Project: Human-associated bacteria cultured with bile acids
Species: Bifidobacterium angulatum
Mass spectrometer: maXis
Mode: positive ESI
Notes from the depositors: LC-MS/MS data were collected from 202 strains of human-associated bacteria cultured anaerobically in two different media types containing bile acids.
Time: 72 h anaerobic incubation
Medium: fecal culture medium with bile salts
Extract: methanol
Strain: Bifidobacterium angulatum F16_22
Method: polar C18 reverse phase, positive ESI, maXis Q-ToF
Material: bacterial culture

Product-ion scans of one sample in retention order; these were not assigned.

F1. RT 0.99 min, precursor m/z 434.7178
86.0598 : 0.39
110.0704 : 0.54
112.0506 : 0.77
129.1054 : 0.58
136.0700 : 0.53
141.0982 : 1.00
171.0769 : 0.53
197.1027 : 0.66
214.1295 : 0.93
227.1205 : 0.46
244.1322 : 0.77
296.1147 : 0.50
299.1814 : 0.41
327.1794 : 0.74
361.6828 : 0.47
375.6785 : 0.38
384.2033 : 0.54
394.8700 : 0.40
414.1983 : 0.54
427.2451 : 0.90
432.1990 : 0.51
434.7210 : 0.38

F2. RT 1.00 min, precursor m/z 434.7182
115.0855 : 0.54
169.0955 : 0.55
171.0757 : 0.41
187.1093 : 0.50
197.1032 : 0.58
212.0589 : 0.39
214.1268 : 0.77
217.0059 : 0.31
242.1119 : 0.78
244.1329 : 1.00
309.1158 : 0.49
313.1544 : 0.54
326.1651 : 0.31
347.1472 : 0.34
362.1909 : 0.34
384.2014 : 0.61
413.1929 : 0.33
414.1880 : 0.32
415.1367 : 0.30
427.2421 : 0.89
428.2493 : 0.69
433.1738 : 0.40

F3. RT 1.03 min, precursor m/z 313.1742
84.0803 : 0.52
110.0726 : 0.75
112.0509 : 0.36
141.0992 : 0.62
155.0827 : 0.32
157.1115 : 0.55
158.9871 : 0.30
171.1164 : 0.32
175.1191 : 0.52
181.1051 : 0.35
182.1016 : 0.40
195.0611 : 0.36
198.0758 : 0.31
211.1168 : 0.44
212.1390 : 0.53
224.0865 : 0.32
229.0254 : 0.30
232.1261 : 0.37
249.1423 : 0.41
249.1600 : 0.37
255.1462 : 1.00
269.1610 : 0.33

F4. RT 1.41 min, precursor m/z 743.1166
105.0672 : 0.29
122.0982 : 0.16
168.0669 : 0.05
184.0751 : 0.07
214.1176 : 0.05
244.0379 : 0.05
249.0833 : 0.05
355.0711 : 0.06
381.1702 : 0.06
400.1841 : 0.07
407.9278 : 0.07
413.9897 : 0.08
444.1637 : 0.08
475.9813 : 0.06
494.0029 : 0.06
527.0365 : 0.05
587.9185 : 0.06
596.4951 : 0.07
600.4955 : 0.05
622.0300 : 1.00
623.0461 : 0.12
629.2720 : 0.06

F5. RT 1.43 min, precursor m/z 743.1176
104.0504 : 0.07
105.0713 : 0.36
122.0985 : 0.40
230.0724 : 0.07
341.1295 : 0.09
347.0175 : 0.08
349.9360 : 0.07
364.1091 : 0.11
418.9481 : 0.08
467.5328 : 0.09
506.1794 : 0.10
528.4736 : 0.08
540.0090 : 0.11
560.4503 : 0.08
582.7803 : 0.07
603.0257 : 0.08
620.2123 : 0.08
621.7540 : 0.07
622.0304 : 1.00
623.0272 : 0.11
624.0387 : 0.11
644.0483 : 0.07

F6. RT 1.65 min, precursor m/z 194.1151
84.9595 : 0.05
95.0481 : 0.06
100.0226 : 0.05
102.0188 : 0.09
103.0564 : 0.06
107.0488 : 0.31
110.0615 : 0.07
126.9691 : 0.07
135.0435 : 1.00
136.0467 : 0.05
136.9371 : 0.09
139.9481 : 0.10
140.9873 : 0.07
147.0865 : 0.06
151.0960 : 0.09
160.0800 : 0.07
166.9298 : 0.05
177.0668 : 0.06
182.0179 : 0.07
186.9338 : 0.11
188.9277 : 0.13
190.9624 : 0.13

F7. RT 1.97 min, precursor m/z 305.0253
84.0819 : 0.06
86.0975 : 0.21
101.0719 : 0.07
105.0002 : 0.06
127.0473 : 0.07
129.0643 : 0.08
132.1038 : 0.16
133.1043 : 0.09
143.1173 : 0.21
145.0620 : 0.39
158.0257 : 0.09
173.0565 : 0.22
173.9909 : 0.10
184.0064 : 1.00
185.0102 : 0.21
186.0048 : 0.07
189.1240 : 0.08
197.9637 : 0.09
215.9793 : 0.84
216.9835 : 0.07
217.9799 : 0.10
245.1301 : 0.12

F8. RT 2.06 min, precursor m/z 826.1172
146.0610 : 0.05
188.0393 : 0.04
188.0714 : 0.58
205.0969 : 0.19
261.1242 : 0.05
421.1646 : 0.05
477.9796 : 0.05
500.2679 : 0.05
502.2062 : 0.04
622.0290 : 1.00
623.0244 : 0.22
672.9997 : 0.04
675.2188 : 0.04
823.3169 : 0.04

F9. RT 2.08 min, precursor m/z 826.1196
188.0724 : 0.41
205.0971 : 0.16
622.0291 : 1.00
623.0367 : 0.12

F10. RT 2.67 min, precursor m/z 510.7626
84.0815 : 0.23
129.1037 : 0.23
140.0754 : 0.11
146.0591 : 0.19
147.0683 : 0.12
152.0528 : 0.13
159.0941 : 0.37
170.0628 : 0.11
184.1290 : 0.11
186.1244 : 0.16
188.0726 : 1.00
204.1301 : 0.11
205.0959 : 0.29
211.1396 : 0.23
268.1377 : 0.15
270.0792 : 0.12
273.1575 : 0.11
318.1901 : 0.13
370.1853 : 0.14
415.2399 : 0.14
416.2165 : 0.13
464.2152 : 0.13

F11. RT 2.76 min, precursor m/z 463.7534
97.0323 : 0.17
120.0793 : 0.20
154.0029 : 0.16
169.1331 : 0.23
181.0988 : 0.27
197.1254 : 0.16
199.1079 : 0.16
217.1312 : 0.20
222.0696 : 0.18
245.1171 : 1.00
255.0883 : 0.16
272.1056 : 0.14
283.2490 : 0.15
297.9702 : 0.18
334.1851 : 0.18
343.0804 : 0.15
370.0375 : 0.14
370.1950 : 0.15
395.9484 : 0.16
403.1169 : 0.14
445.1180 : 0.15
455.2474 : 0.17

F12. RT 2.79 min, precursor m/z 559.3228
86.0953 : 0.71
87.1046 : 0.18
155.0818 : 0.31
170.0762 : 0.19
185.1654 : 1.00
186.1673 : 0.20
188.0759 : 0.25
200.1420 : 0.22
211.1521 : 0.16
213.1587 : 0.28
215.0801 : 0.19
226.0833 : 0.32
244.0973 : 0.48
288.2033 : 0.22
313.1087 : 0.18
322.1858 : 0.19
327.2021 : 0.19
355.0728 : 0.18
411.1554 : 0.19
435.2735 : 0.28
443.1647 : 0.18
471.2174 : 0.40

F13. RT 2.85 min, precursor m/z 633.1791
85.0290 : 0.04
86.0954 : 0.02
120.0794 : 0.02
153.0165 : 0.03
177.0532 : 0.03
217.1312 : 0.02
269.1255 : 0.02
303.0842 : 0.07
325.0742 : 0.02
331.0641 : 0.02
331.0989 : 0.13
332.1006 : 0.02
343.0758 : 0.02
377.0564 : 0.02
395.0632 : 0.03
401.0529 : 0.02
483.1055 : 0.09
487.1125 : 0.03
488.1508 : 0.02
503.0708 : 0.03
631.1667 : 0.04
633.1790 : 1.00

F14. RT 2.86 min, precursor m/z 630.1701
85.0277 : 0.10
120.0789 : 0.08
153.0204 : 0.09
177.0562 : 0.08
237.0273 : 0.06
303.0854 : 1.00
303.1370 : 0.06
304.0901 : 0.21
325.0710 : 0.23
331.0648 : 0.11
331.0995 : 0.35
340.0620 : 0.06
341.0353 : 0.06
395.0666 : 0.07
401.0745 : 0.07
419.0581 : 0.07
463.1144 : 0.06
476.1153 : 0.24
477.1180 : 0.20
483.1083 : 0.10
503.0816 : 0.08
521.0949 : 0.10

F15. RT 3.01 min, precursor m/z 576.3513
86.0957 : 0.89
155.0806 : 0.35
183.1521 : 0.47
211.1449 : 0.26
231.1718 : 0.74
232.1747 : 0.20
328.6905 : 0.17
342.2090 : 0.26
342.7093 : 0.26
356.6942 : 0.27
390.2300 : 0.19
390.7345 : 0.35
391.2357 : 0.23
391.7387 : 0.16
404.7267 : 1.00
405.2327 : 0.40
447.2710 : 0.43
447.7858 : 0.16
461.2680 : 0.42
461.7750 : 0.21
517.8106 : 0.19
518.3107 : 0.16

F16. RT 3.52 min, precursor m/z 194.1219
80.0469 : 0.06
84.9599 : 0.08
107.0475 : 0.50
108.0509 : 0.11
117.9198 : 0.09
131.9512 : 0.06
133.0137 : 0.06
133.0633 : 0.09
135.0448 : 1.00
136.0470 : 0.16
136.9302 : 0.05
147.1000 : 0.08
148.0030 : 0.06
150.9348 : 0.05
151.1004 : 0.06
151.9596 : 0.06
155.0417 : 0.08
165.9014 : 0.06
169.0756 : 0.07
170.9069 : 0.06
174.9648 : 0.06
188.9262 : 0.08

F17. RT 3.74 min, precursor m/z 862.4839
86.0976 : 0.34
195.1166 : 0.19
215.1085 : 0.18
222.1546 : 0.19
375.1753 : 0.24
456.2607 : 0.18
482.5554 : 0.23
519.2997 : 0.22
548.2874 : 0.25
549.2704 : 0.21
615.8610 : 0.18
639.5941 : 0.21
639.8785 : 0.19
646.2212 : 0.19
678.3579 : 0.20
724.5215 : 0.29
759.6240 : 0.18
760.5389 : 0.25
812.4472 : 0.22
858.5070 : 0.18
859.7302 : 0.18
862.4808 : 1.00

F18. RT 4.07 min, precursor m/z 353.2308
116.9644 : 0.08
119.0870 : 0.10
134.9960 : 0.10
151.9777 : 0.09
159.1141 : 0.12
160.1322 : 0.08
173.0140 : 0.08
183.1187 : 0.08
206.9336 : 0.16
224.9340 : 0.08
231.9098 : 0.12
235.1342 : 0.08
251.0908 : 0.10
253.1914 : 0.08
266.8703 : 0.10
273.1403 : 0.08
276.9320 : 0.09
285.9563 : 0.09
298.0116 : 0.11
307.9429 : 0.08
332.9987 : 0.08
353.2264 : 1.00

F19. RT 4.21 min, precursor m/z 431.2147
106.0766 : 0.10
119.0155 : 0.10
150.0542 : 1.00
162.9159 : 0.09
194.9583 : 0.09
196.8816 : 0.09
201.9100 : 0.09
207.0717 : 0.10
237.1063 : 0.10
260.8460 : 0.09
263.8325 : 0.10
303.8099 : 0.10
304.7818 : 0.11
307.3665 : 0.12
310.9977 : 0.11
316.8753 : 0.12
318.1598 : 0.11
324.9200 : 0.20
331.2252 : 0.13
334.2928 : 0.09
335.1905 : 0.10
372.9073 : 0.12

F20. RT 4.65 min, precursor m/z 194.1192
87.9910 : 0.08
90.9056 : 0.15
100.9434 : 0.07
107.0499 : 0.66
108.0515 : 0.18
109.9321 : 0.07
109.9583 : 0.06
115.9552 : 0.08
132.9251 : 0.09
135.0431 : 1.00
136.0488 : 0.16
136.9273 : 0.08
162.9009 : 0.10
165.9148 : 0.07
168.9242 : 0.13
170.9158 : 0.08
170.9738 : 0.09
190.9217 : 0.07

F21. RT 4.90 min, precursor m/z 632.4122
337.2551 : 0.05
355.2641 : 1.00
356.2659 : 0.29
373.2737 : 0.20
431.2766 : 0.06
447.2428 : 0.17
448.2448 : 0.05
465.2547 : 0.31
466.2553 : 0.06
483.2602 : 0.05

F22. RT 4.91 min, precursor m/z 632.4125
337.2585 : 0.07
355.2632 : 1.00
356.2652 : 0.25
357.2701 : 0.04
373.2734 : 0.20
431.2742 : 0.13
432.2814 : 0.05
447.2417 : 0.20
448.2416 : 0.09
465.2532 : 0.26
466.2579 : 0.06
483.2632 : 0.07

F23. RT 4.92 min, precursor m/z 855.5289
302.6769 : 0.05
355.2668 : 0.11
409.2042 : 0.07
419.1395 : 0.06
431.2834 : 0.10
443.2502 : 0.07
445.2066 : 0.06
447.1945 : 0.06
447.2458 : 0.28
448.2596 : 0.11
449.2477 : 0.05
453.2554 : 0.11
456.2433 : 0.08
465.2548 : 0.68
466.2574 : 0.17
467.2595 : 0.06
483.2649 : 0.07
484.2647 : 0.13
651.3852 : 0.08
704.3624 : 0.05
742.7819 : 0.06
855.5328 : 1.00

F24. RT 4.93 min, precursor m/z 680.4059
275.0872 : 0.05
355.2653 : 1.00
356.2672 : 0.20
357.2662 : 0.05
373.2742 : 0.21
374.2668 : 0.06
419.2565 : 0.06
428.2729 : 0.11
437.2707 : 0.04
447.2472 : 0.10
456.7500 : 0.04
465.2554 : 0.21
466.2581 : 0.06
483.2685 : 0.08
570.2083 : 0.05
605.3885 : 0.05
614.9020 : 0.04
632.4024 : 0.07
633.4072 : 0.07
633.8813 : 0.06
652.3846 : 0.07
660.3997 : 0.08

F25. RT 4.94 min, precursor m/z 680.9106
355.2651 : 1.00
356.2640 : 0.12
357.2716 : 0.06
373.2751 : 0.29
374.2769 : 0.06
375.2875 : 0.05
410.7592 : 0.05
419.2645 : 0.07
428.2762 : 0.07
431.2816 : 0.08
447.2422 : 0.08
465.2575 : 0.21
466.2492 : 0.09
565.7445 : 0.06
585.2410 : 0.05
605.1559 : 0.05
614.9152 : 0.05
623.4103 : 0.06
623.9183 : 0.05
632.4160 : 0.08
651.3745 : 0.06
660.8961 : 0.06

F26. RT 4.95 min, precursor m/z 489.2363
80.9469 : 0.67
159.1198 : 0.11
355.0414 : 0.11
356.2643 : 0.13
393.2134 : 0.11
399.1479 : 0.14
411.2236 : 0.25
412.0137 : 0.11
427.2105 : 0.12
429.2353 : 0.28
431.2801 : 0.72
432.2784 : 0.17
433.2448 : 0.19
447.2436 : 0.86
450.3115 : 0.14
453.2661 : 0.40
454.2651 : 0.15
456.2538 : 0.17
463.4000 : 0.11
465.2524 : 1.00
483.2676 : 0.12
489.2386 : 0.24

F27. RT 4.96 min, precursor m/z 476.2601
189.1648 : 0.07
213.1632 : 0.09
224.1249 : 0.08
330.1693 : 0.10
355.2657 : 0.63
356.2657 : 0.38
373.2761 : 0.11
392.2441 : 0.07
393.7320 : 0.09
404.7411 : 0.07
411.2229 : 0.08
420.7163 : 0.07
431.2563 : 0.08
432.2885 : 0.16
433.2886 : 0.09
447.2438 : 0.71
448.7341 : 0.08
449.2473 : 0.08
455.2417 : 0.07
456.7774 : 0.10
465.2502 : 1.00
466.2562 : 0.35

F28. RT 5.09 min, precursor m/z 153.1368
81.9367 : 0.06
83.9744 : 0.06
94.8987 : 0.08
96.0784 : 0.23
98.0588 : 0.04
104.9986 : 0.06
125.1083 : 0.07
125.9361 : 0.10
134.9441 : 0.11
140.9455 : 0.07
153.1391 : 1.00

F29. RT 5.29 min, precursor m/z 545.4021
115.0742 : 0.04
118.9160 : 0.02
173.0389 : 0.02
174.0422 : 0.03
193.0134 : 0.03
196.9873 : 0.03
198.0273 : 0.03
223.0726 : 0.03
236.8615 : 0.03
281.8015 : 0.03
298.8851 : 0.03
329.9064 : 0.02
357.2816 : 0.05
392.8949 : 0.03
420.9022 : 0.02
426.1795 : 0.03
472.8066 : 0.03
476.2175 : 0.03
479.8669 : 0.03
507.9342 : 0.03
520.4329 : 0.03
545.4041 : 1.00

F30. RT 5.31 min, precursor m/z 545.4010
113.0022 : 0.06
115.9600 : 0.05
204.9508 : 0.06
222.0430 : 0.05
230.8881 : 0.06
260.1212 : 0.05
341.9302 : 0.06
350.3888 : 0.08
371.6534 : 0.05
389.9011 : 0.06
392.9522 : 0.08
395.8236 : 0.05
413.0380 : 0.07
434.0877 : 0.07
440.9558 : 0.08
445.2033 : 0.06
456.9970 : 0.06
460.9429 : 0.06
472.8824 : 0.09
477.2925 : 0.06
490.7579 : 0.05
545.4023 : 1.00

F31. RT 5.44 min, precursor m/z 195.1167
78.0406 : 0.09
79.0515 : 0.10
84.9602 : 0.11
85.9433 : 0.16
91.0477 : 0.07
101.9597 : 0.09
105.0476 : 0.07
107.0498 : 0.72
108.0519 : 0.17
109.9264 : 0.09
116.9308 : 0.07
133.9426 : 0.09
135.0426 : 1.00
135.9540 : 0.08
140.9489 : 0.11
145.0155 : 0.10
153.9866 : 0.11
155.1214 : 0.12
160.9441 : 0.17
182.0388 : 0.08
185.9252 : 0.08
190.9889 : 0.08

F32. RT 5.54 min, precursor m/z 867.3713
453.1676 : 1.00
454.1748 : 0.33
455.1695 : 0.12
478.7116 : 0.05
651.8131 : 0.06
695.2875 : 0.05

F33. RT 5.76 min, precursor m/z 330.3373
88.0776 : 0.15
94.0283 : 0.09
101.9459 : 0.11
131.9790 : 0.08
140.8993 : 0.10
151.1391 : 0.08
156.8872 : 0.08
158.9769 : 0.08
170.8972 : 0.07
178.8893 : 0.07
186.9856 : 0.07
191.8967 : 0.08
192.9402 : 0.07
206.8524 : 0.07
232.9531 : 0.08
245.1039 : 0.11
249.0011 : 0.09
249.0453 : 0.07
249.1229 : 0.07
281.9661 : 0.09
306.8310 : 0.10
330.3397 : 1.00

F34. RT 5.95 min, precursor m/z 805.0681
357.2799 : 0.07
415.2825 : 1.00
416.2856 : 0.22
433.2930 : 0.17
608.4197 : 0.06
608.9208 : 0.04

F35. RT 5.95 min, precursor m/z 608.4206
221.1541 : 0.04
275.2008 : 0.06
339.2688 : 0.06
357.2792 : 1.00
358.2834 : 0.24
394.2630 : 0.06
412.2728 : 0.06
431.2471 : 0.15
432.2429 : 0.05
449.2589 : 0.25
467.2714 : 0.12
468.2755 : 0.06
608.4224 : 0.04

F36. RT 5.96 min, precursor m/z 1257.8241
473.2409 : 1.00
474.2427 : 0.24
475.2386 : 0.35
476.2401 : 0.07

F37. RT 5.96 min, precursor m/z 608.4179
339.2710 : 0.06
357.2798 : 1.00
358.2829 : 0.22
431.2466 : 0.17
432.2497 : 0.05
449.2588 : 0.18
450.2620 : 0.09
467.2722 : 0.11

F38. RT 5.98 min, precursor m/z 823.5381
340.2663 : 0.07
357.2789 : 0.17
358.2818 : 0.07
371.1290 : 0.07
409.2733 : 0.08
431.2518 : 0.33
432.2291 : 0.12
437.1944 : 0.17
437.2617 : 0.23
449.2562 : 0.53
453.2564 : 0.09
467.2644 : 0.17
566.2172 : 0.07
591.3746 : 0.07
627.3837 : 0.07
627.8959 : 0.21
628.3953 : 0.09
654.1471 : 0.07
674.3617 : 0.09
728.2556 : 0.08
757.5103 : 0.07
823.5421 : 1.00

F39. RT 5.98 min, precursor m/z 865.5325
80.9472 : 0.31
82.9398 : 0.11
245.1882 : 0.09
321.8395 : 0.11
355.2602 : 0.09
357.2762 : 0.13
415.2764 : 0.15
416.2931 : 0.10
437.2643 : 0.29
445.2852 : 0.31
472.2341 : 0.10
473.2441 : 1.00
474.2437 : 0.40
475.2378 : 0.86
476.7840 : 0.09
493.2744 : 0.11
628.4123 : 0.12
635.8760 : 0.13
679.2347 : 0.10
804.2281 : 0.10
823.5424 : 0.15
824.5653 : 0.12

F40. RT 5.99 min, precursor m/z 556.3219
85.0984 : 0.06
98.0542 : 0.05
115.9180 : 0.05
133.1036 : 0.06
227.0614 : 0.07
257.2497 : 0.08
258.2510 : 0.11
275.2525 : 0.07
283.1174 : 0.05
313.2739 : 1.00
314.2778 : 0.26
316.8727 : 0.05
407.2190 : 0.06
415.2903 : 0.12
431.2468 : 0.08
437.2585 : 0.11
450.1747 : 0.05
453.2521 : 0.06
469.2017 : 0.09
482.1959 : 0.05
485.7279 : 0.06
544.1390 : 0.06

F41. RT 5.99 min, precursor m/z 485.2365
175.1439 : 0.10
177.0863 : 0.09
337.1620 : 0.08
357.1932 : 0.09
384.1879 : 0.13
389.0679 : 0.11
395.1673 : 0.09
398.1762 : 0.08
409.1731 : 0.09
410.2119 : 0.09
411.1960 : 0.64
412.2031 : 0.18
413.2415 : 0.08
413.7446 : 0.11
429.2054 : 0.33
430.2185 : 0.18
431.2456 : 0.11
437.2617 : 1.00
438.2685 : 0.36
446.2225 : 0.14
449.2596 : 0.11
453.2641 : 0.11

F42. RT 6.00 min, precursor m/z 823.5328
133.0635 : 0.11
357.2850 : 0.14
358.2863 : 0.12
368.0396 : 0.11
406.1770 : 0.09
431.1305 : 0.09
431.2470 : 0.37
435.2414 : 0.10
435.2964 : 0.10
437.1955 : 0.18
441.2583 : 0.09
449.2540 : 0.67
450.2549 : 0.14
467.2731 : 0.16
620.9944 : 0.17
621.2161 : 0.09
627.3956 : 0.22
628.8895 : 0.10
671.7090 : 0.09
690.4238 : 0.10
753.2502 : 0.10
823.5369 : 1.00

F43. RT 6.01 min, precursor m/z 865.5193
80.9493 : 0.19
82.9459 : 0.10
118.9930 : 0.11
263.2439 : 0.14
437.2659 : 0.29
438.2620 : 0.14
449.2590 : 0.16
452.2617 : 0.10
453.2399 : 0.14
471.2065 : 0.13
473.2429 : 1.00
474.2415 : 0.38
475.2408 : 0.64
476.2369 : 0.11
502.2098 : 0.12
502.7514 : 0.11
549.8417 : 0.11
628.0993 : 0.10
642.4483 : 0.12
690.0509 : 0.10
717.2735 : 0.10
732.3146 : 0.11

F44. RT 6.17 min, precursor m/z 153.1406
96.0790 : 0.14
99.0845 : 0.08
108.0728 : 0.07
111.0916 : 0.12
113.9681 : 0.05
116.9693 : 0.07
124.1015 : 0.04
153.1389 : 1.00

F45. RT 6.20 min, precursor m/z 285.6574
84.0890 : 0.37
86.0991 : 0.38
109.0634 : 0.50
112.9896 : 0.86
126.9702 : 0.38
131.0073 : 0.56
155.0649 : 0.48
159.1190 : 0.29
184.0751 : 0.90
184.8875 : 0.54
189.8621 : 0.32
191.0625 : 0.36
203.9373 : 0.42
215.8830 : 0.38
243.1355 : 1.00
245.8987 : 0.40
259.1003 : 0.51
262.0412 : 0.47
268.1183 : 0.29
268.8663 : 0.35

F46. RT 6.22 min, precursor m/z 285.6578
103.0367 : 0.51
104.1083 : 0.38
111.0502 : 0.62
115.9570 : 0.49
120.0785 : 0.38
149.0333 : 0.58
166.0332 : 0.52
168.9876 : 0.54
176.9858 : 0.77
184.0715 : 1.00
186.2160 : 0.73
189.8662 : 0.49
199.8784 : 0.50
202.9051 : 0.42
207.8690 : 0.37
223.8139 : 0.42
235.8858 : 0.60
243.1333 : 0.39
262.8831 : 0.60
266.1552 : 0.39
282.9131 : 0.58
283.0494 : 0.40

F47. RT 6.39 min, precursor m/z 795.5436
164.9202 : 0.09
165.1264 : 0.06
184.0782 : 0.08
230.9875 : 0.07
240.2678 : 0.06
271.0959 : 0.07
282.8183 : 0.06
294.2802 : 0.08
312.3079 : 0.06
462.1735 : 0.06
468.9943 : 0.08
485.2512 : 0.07
516.6830 : 0.06
538.5152 : 0.30
539.5242 : 0.20
574.2151 : 0.07
616.0857 : 0.07
654.9460 : 0.08
725.1977 : 0.07
762.0675 : 0.07
782.0290 : 0.07
795.5436 : 1.00

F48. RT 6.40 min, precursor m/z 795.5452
98.9848 : 0.07
99.0457 : 0.05
151.1492 : 0.05
204.0920 : 0.07
224.9694 : 0.05
225.1502 : 0.06
268.2713 : 0.05
269.0110 : 0.07
307.1010 : 0.04
338.2519 : 0.06
385.4335 : 0.05
387.1722 : 0.05
412.1560 : 0.06
413.1705 : 0.05
419.2045 : 0.05
457.1618 : 0.06
538.5201 : 0.23
539.5238 : 0.31
540.5317 : 0.04
610.2080 : 0.06
627.3073 : 0.05
795.5404 : 1.00

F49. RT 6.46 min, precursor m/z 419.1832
105.0678 : 0.07
123.1140 : 0.10
146.9826 : 0.24
167.0346 : 0.08
175.0020 : 0.07
178.9314 : 0.11
182.1069 : 0.07
184.0762 : 0.07
203.0405 : 0.07
265.2469 : 0.09
321.1538 : 0.11
333.7939 : 0.10
337.2571 : 0.07
352.8208 : 0.14
360.3296 : 0.08
399.7917 : 0.09
416.2758 : 0.10
416.3918 : 0.09
417.3057 : 0.09
419.1852 : 1.00

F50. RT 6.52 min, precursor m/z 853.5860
90.9718 : 0.08
115.9638 : 0.13
160.9842 : 0.08
184.0745 : 0.33
186.0799 : 0.08
188.9432 : 0.09
206.0894 : 0.07
207.1347 : 0.07
266.0030 : 0.13
394.9690 : 0.09
412.1285 : 0.10
422.2767 : 0.08
465.2492 : 0.08
511.1746 : 0.08
551.2525 : 0.11
615.1628 : 0.09
670.6065 : 0.14
673.7944 : 0.09
692.2120 : 0.07
794.5944 : 0.13
795.6123 : 0.12
853.5854 : 1.00

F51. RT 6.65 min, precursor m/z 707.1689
106.0180 : 0.04
111.1174 : 0.03
184.0744 : 0.55
185.0766 : 0.10
209.1559 : 0.03
250.9740 : 0.03
281.0912 : 0.04
300.0570 : 0.04
302.9657 : 0.04
306.8354 : 0.03
343.2231 : 0.03
355.0644 : 0.03
356.0661 : 0.03
357.0767 : 0.04
361.0347 : 0.05
371.2875 : 0.05
372.2926 : 0.03
393.1977 : 0.04
409.2702 : 0.05
430.3025 : 0.03
431.3050 : 0.03
707.1672 : 1.00

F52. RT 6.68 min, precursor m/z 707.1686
150.0460 : 0.01
164.9314 : 0.01
184.0743 : 0.28
185.0832 : 0.04
223.0644 : 0.03
235.1468 : 0.02
253.9576 : 0.02
327.9734 : 0.02
330.7826 : 0.01
346.7834 : 0.01
356.0782 : 0.02
360.3430 : 0.02
367.9414 : 0.01
432.0860 : 0.02
456.3470 : 0.01
465.2385 : 0.01
566.5601 : 0.03
589.2303 : 0.02
645.3062 : 0.01
653.3964 : 0.02
703.5444 : 0.01
707.1679 : 1.00

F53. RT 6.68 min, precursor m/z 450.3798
108.9454 : 0.36
120.9882 : 0.28
145.0230 : 0.28
145.1219 : 1.00
153.0934 : 0.28
158.9739 : 0.34
160.9906 : 0.30
165.1264 : 0.33
181.0294 : 0.92
184.0791 : 0.26
188.0220 : 0.43
193.1187 : 0.26
261.1570 : 0.42
276.8525 : 0.37
293.1446 : 0.25
296.7711 : 0.24
325.1052 : 0.23
370.2853 : 0.27
372.0201 : 0.44
385.1069 : 0.27
447.3761 : 0.30
448.2966 : 0.20

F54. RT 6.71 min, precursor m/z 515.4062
83.0598 : 1.00
84.0639 : 0.04
455.3311 : 0.16
456.3404 : 0.04

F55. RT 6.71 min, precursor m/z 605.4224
133.0866 : 0.07
135.0046 : 0.04
172.0312 : 0.05
182.1237 : 0.06
184.0743 : 0.15
194.0500 : 0.07
198.1444 : 0.05
221.9964 : 0.07
258.0028 : 0.06
265.2719 : 0.06
279.9866 : 0.06
286.0857 : 0.05
297.8159 : 0.05
343.1395 : 0.05
359.8735 : 0.05
384.1561 : 0.05
467.3678 : 0.10
487.1317 : 0.05
576.7355 : 0.05
584.4019 : 0.06
603.3801 : 0.08
605.4222 : 1.00

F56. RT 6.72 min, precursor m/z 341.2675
84.0512 : 0.06
84.0877 : 0.11
86.0977 : 0.06
95.0849 : 0.11
97.0657 : 0.15
101.0406 : 0.12
101.0767 : 0.06
107.0861 : 0.06
109.0979 : 0.09
122.1048 : 0.10
126.0987 : 0.09
135.1126 : 0.07
139.1307 : 0.06
142.1597 : 0.13
154.1329 : 0.06
164.1513 : 0.08
179.1749 : 0.06
188.0784 : 0.06
240.2696 : 0.13
280.2723 : 0.11
297.7127 : 0.06
341.2661 : 1.00

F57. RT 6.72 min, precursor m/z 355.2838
85.0354 : 0.08
97.0464 : 0.08
101.0378 : 0.08
107.0840 : 0.09
115.0606 : 0.08
119.0543 : 0.08
123.1210 : 0.16
129.0719 : 0.08
133.0696 : 0.13
149.1319 : 0.09
163.1570 : 0.11
175.1139 : 0.09
184.0731 : 0.10
207.1152 : 0.08
211.1463 : 0.08
219.0979 : 0.10
229.1976 : 0.09
235.1761 : 0.15
252.1722 : 0.10
261.1860 : 0.10
339.2634 : 0.10
355.2811 : 1.00

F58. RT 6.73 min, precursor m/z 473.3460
90.9745 : 0.07
102.0921 : 0.04
181.1072 : 0.03
184.0688 : 0.07
186.0174 : 0.03
196.9193 : 0.07
198.0231 : 0.05
198.9241 : 0.04
209.1213 : 0.07
213.0564 : 0.11
220.0661 : 0.04
270.9360 : 0.05
284.1082 : 0.05
289.0714 : 0.03
290.0931 : 0.06
308.1517 : 0.03
312.2741 : 0.03
314.8087 : 0.04
321.0336 : 0.05
322.1576 : 0.05
417.3684 : 0.04
473.3467 : 1.00

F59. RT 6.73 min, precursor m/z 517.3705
83.0593 : 0.25
149.0575 : 0.06
172.0830 : 0.10
184.0695 : 0.07
184.8930 : 0.06
203.0665 : 0.06
210.1857 : 0.06
214.9794 : 0.09
223.0582 : 0.08
235.1305 : 0.06
252.8706 : 0.07
257.2587 : 0.09
307.0576 : 0.06
351.2249 : 0.11
354.1138 : 0.10
361.2679 : 0.06
377.2398 : 0.07
417.1166 : 0.06
449.9923 : 0.06
451.2665 : 0.06
476.7598 : 0.06
517.3724 : 1.00

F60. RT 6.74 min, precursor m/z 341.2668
79.0571 : 0.09
81.0707 : 0.21
82.0705 : 0.24
83.0871 : 0.09
91.0560 : 0.17
95.0855 : 0.19
97.0617 : 0.09
97.1027 : 0.24
105.0310 : 0.09
107.0916 : 0.10
109.1001 : 0.15
111.1211 : 0.14
121.1011 : 0.25
143.1615 : 0.11
150.1339 : 0.09
172.1350 : 0.10
199.0536 : 0.09
200.2423 : 0.10
203.0184 : 0.10
209.8831 : 0.10
256.2201 : 0.09
341.2681 : 1.00

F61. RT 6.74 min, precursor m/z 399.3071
115.9632 : 0.11
117.0406 : 0.08
131.9787 : 0.13
133.9686 : 0.06
175.1455 : 0.17
184.0735 : 0.08
203.1470 : 0.07
222.0938 : 0.10
241.1255 : 0.06
252.9111 : 0.06
257.2282 : 0.07
264.2684 : 0.09
275.0494 : 0.08
279.8699 : 0.07
298.2671 : 0.06
303.8026 : 0.10
305.2734 : 0.06
313.9341 : 0.06
332.9601 : 0.09
337.9663 : 0.05
383.3454 : 0.06
399.3117 : 1.00

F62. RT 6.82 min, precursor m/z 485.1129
80.9468 : 0.07
90.9751 : 0.07
125.0223 : 0.11
182.0569 : 0.07
184.0118 : 0.09
184.0755 : 0.10
208.0907 : 0.10
215.0913 : 0.07
231.0060 : 0.07
287.0128 : 0.15
327.1693 : 0.09
349.2264 : 0.08
354.3362 : 0.07
364.6989 : 0.08
369.2243 : 0.09
383.2255 : 0.07
383.7194 : 0.14
399.8359 : 0.09
413.6902 : 0.12
482.1971 : 0.10
483.2297 : 0.10
485.1127 : 1.00

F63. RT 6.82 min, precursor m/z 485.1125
80.9476 : 0.12
90.9741 : 0.09
139.1105 : 0.10
152.0370 : 0.07
170.0933 : 0.07
175.9903 : 0.10
184.0709 : 0.10
188.0229 : 0.09
210.0952 : 0.08
214.9951 : 0.09
225.0374 : 0.07
227.0349 : 0.07
283.0454 : 0.07
284.2690 : 0.07
341.3044 : 0.11
342.3036 : 0.07
346.7608 : 0.07
357.1598 : 0.07
360.1841 : 0.07
468.3697 : 0.08
483.3983 : 0.07
485.1113 : 1.00
